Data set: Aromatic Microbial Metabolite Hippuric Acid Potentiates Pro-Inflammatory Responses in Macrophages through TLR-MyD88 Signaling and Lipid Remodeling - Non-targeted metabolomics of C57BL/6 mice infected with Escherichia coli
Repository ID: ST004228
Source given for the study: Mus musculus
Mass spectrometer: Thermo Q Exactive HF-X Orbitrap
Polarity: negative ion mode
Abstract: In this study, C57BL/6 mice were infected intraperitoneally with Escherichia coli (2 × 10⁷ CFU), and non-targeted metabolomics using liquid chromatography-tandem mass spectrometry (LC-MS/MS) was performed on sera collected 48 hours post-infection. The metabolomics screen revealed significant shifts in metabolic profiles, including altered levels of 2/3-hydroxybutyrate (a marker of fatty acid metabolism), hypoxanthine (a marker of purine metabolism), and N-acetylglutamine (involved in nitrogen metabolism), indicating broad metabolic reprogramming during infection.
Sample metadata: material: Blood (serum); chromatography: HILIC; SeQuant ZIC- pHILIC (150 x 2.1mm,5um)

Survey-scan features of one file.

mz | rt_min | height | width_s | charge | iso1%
286.0817 | 7.93 | 1.0e5 | 9 | - | -
170.9968 | 7.95 | 1.2e6 | 14 | - | -
424.0260 | 7.95 | 1.2e5 | 12 | - | -
171.1390 | 7.97 | 1.9e6 | 24 | - | -
123.9019 | 7.99 | 2.8e5 | 70 | - | -
170.0524 | 7.99 | 1.2e5 | 8 | - | -
121.0294 | 8.01 | 4.5e6 | 17 | - | -
174.0770 | 8.01 | 1.5e5 | 49 | - | -
101.0607 | 8.03 | 5.4e6 | 12 | - | -
93.0346 | 8.03 | 5.3e6 | 9 | - | -
325.1842 | 8.03 | 4.4e5 | 92 | - | -
125.9002 | 8.05 | 1.1e5 | 67 | - | -
181.0718 | 8.05 | 1.0e5 | 9 | - | -
339.1998 | 8.06 | 1.3e5 | 85 | - | -
110.9756 | 8.06 | 1.0e5 | 55 | - | -
313.9309 | 8.06 | 9.2e4 | 71 | - | -
529.9759 | 8.08 | 9.7e4 | 66 | - | -
143.1076 | 8.10 | 5.4e6 | 10 | - | -
219.1754 | 8.10 | 4.1e6 | 175 | - | -
76.9700 | 8.10 | 1.3e6 | 16 | - | -
157.1233 | 8.14 | 5.3e6 | 17 | - | -
377.1422 | 8.14 | 2.0e5 | 40 | - | -
116.9285 | 8.16 | 2.1e6 | 20 | - | -
235.9535 | 8.16 | 2.7e5 | 81 | - | -
470.0089 | 8.16 | 1.9e5 | 48 | - | -
94.9897 | 8.16 | 1.3e5 | 24 | - | -
94.9733 | 8.20 | 1.0e5 | 63 | - | -
194.9058 | 8.22 | 4.5e6 | 10 | - | -
343.0633 | 8.22 | 2.1e5 | 37 | - | -
199.0975 | 8.22 | 9.3e4 | 67 | - | -
101.0607 | 8.23 | 5.3e6 | 10 | - | -
87.0451 | 8.23 | 4.0e6 | 49 | - | -
73.0295 | 8.23 | 2.7e6 | 6 | - | -
84.0091 | 8.23 | 1.8e6 | 6 | - | -
75.0087 | 8.23 | 1.0e6 | 50 | - | -
95.9760 | 8.23 | 2.9e5 | 78 | - | -
234.9137 | 8.23 | 2.9e5 | 71 | - | -
415.8755 | 8.23 | 2.7e5 | 68 | - | -
413.8794 | 8.23 | 2.7e5 | 67 | - | -
157.0505 | 8.23 | 2.0e5 | 119 | - | -
